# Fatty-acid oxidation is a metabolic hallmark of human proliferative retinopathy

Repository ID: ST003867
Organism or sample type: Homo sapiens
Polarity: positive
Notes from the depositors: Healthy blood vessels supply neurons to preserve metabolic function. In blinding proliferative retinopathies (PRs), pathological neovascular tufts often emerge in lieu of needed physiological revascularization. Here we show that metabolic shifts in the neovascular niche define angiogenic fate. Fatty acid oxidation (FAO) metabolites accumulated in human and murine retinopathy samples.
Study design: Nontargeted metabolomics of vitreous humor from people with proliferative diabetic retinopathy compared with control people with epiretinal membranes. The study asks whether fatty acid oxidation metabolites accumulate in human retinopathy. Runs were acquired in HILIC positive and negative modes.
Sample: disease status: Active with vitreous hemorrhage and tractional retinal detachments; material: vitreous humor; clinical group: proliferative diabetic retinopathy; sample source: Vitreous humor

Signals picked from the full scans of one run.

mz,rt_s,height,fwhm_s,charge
141.000,19,1.2e7,4,-
159.030,20,2.4e6,4,-
77.038,21,2.1e6,2,-
100.112,22,2.6e6,2,-
135.101,25,2.0e6,4,1
74.096,29,3.7e6,5,-
74.096,34,2.6e6,2,-
74.096,35,2.8e6,2,-
158.027,45,2.3e6,4,-
158.027,50,2.6e6,12,-
158.027,61,2.5e6,15,-
248.022,63,8.3e6,6,1
168.065,63,2.5e6,6,1
152.070,66,5.1e6,2,1
232.027,67,3.2e7,7,1
152.070,68,1.1e7,4,1
158.027,74,2.5e6,4,-
158.027,81,2.5e6,3,-
158.027,90,2.5e6,8,-
214.089,91,1.3e7,4,-
369.351,96,3.1e7,5,1
219.174,98,2.3e6,4,1
663.453,98,7.2e6,4,1
536.165,99,9.2e6,4,1
621.310,99,2.9e6,4,1
371.101,100,2.9e6,5,-
124.087,100,2.7e6,23,-
637.305,100,1.2e7,5,1
654.331,100,6.2e6,5,1
391.284,101,8.2e6,4,1
149.023,101,6.7e6,3,-
429.372,101,3.2e6,4,1
363.253,102,2.3e6,4,1
473.281,102,2.8e6,3,1
172.115,102,2.2e6,6,1
199.169,103,3.3e6,5,1
111.117,103,2.8e6,4,1
205.086,104,1.3e7,4,1
149.023,104,4.8e7,3,1
279.159,104,2.4e7,4,1
484.254,104,1.2e7,4,1
506.238,104,2.0e6,5,1
163.075,105,5.0e6,4,1
269.099,106,6.8e6,4,1
249.185,106,3.0e6,6,1
311.127,107,4.2e6,5,1
531.408,107,3.6e6,4,1
309.112,108,2.3e7,4,1
369.351,108,6.8e6,4,1
502.243,108,2.8e6,3,1
413.217,108,2.0e6,4,1
452.321,108,4.4e7,4,1
214.089,108,1.3e7,17,-
325.107,108,2.2e6,4,1
435.295,108,1.9e6,4,1
324.137,109,8.4e7,4,1
346.119,110,2.0e6,4,1
418.176,111,2.8e6,5,1
119.085,111,2.3e6,7,-
123.080,111,3.4e6,4,-
291.180,112,1.9e7,2,1
267.172,112,1.5e7,4,1
211.109,112,4.4e6,3,1
98.984,112,3.1e6,3,-
308.206,113,1.0e7,3,1
163.133,113,6.3e6,4,1
432.192,113,5.0e6,4,1
173.081,113,4.4e6,3,1
273.169,113,4.0e6,3,1
217.107,113,3.5e6,4,1
145.122,113,2.0e6,3,-
255.159,113,1.9e6,4,1
313.162,113,2.1e6,3,1
329.149,114,3.6e6,6,1
119.085,115,4.1e7,2,1
460.269,115,7.9e6,4,1
415.211,116,3.2e8,4,1
432.238,116,4.7e7,4,1
281.138,116,1.6e7,4,1
135.080,116,1.5e7,4,1
228.196,116,5.1e6,4,-
295.117,116,4.7e6,4,1
399.250,116,4.2e6,3,1
397.201,116,4.2e6,4,1
107.085,116,2.4e6,5,1
163.075,116,2.2e6,4,1
366.373,116,2.1e6,3,1
119.085,117,4.6e7,3,1
437.193,117,1.3e7,3,1
453.167,117,3.2e6,5,-
340.357,117,2.3e6,4,1
338.341,117,1.7e8,4,1
387.193,117,2.1e6,4,1
208.169,118,3.7e6,4,1
675.676,118,2.8e6,3,1
285.094,118,2.8e6,3,1
191.143,118,2.6e6,4,1
226.180,118,1.7e7,4,1
228.196,118,1.6e7,3,1
244.191,118,8.7e6,4,1
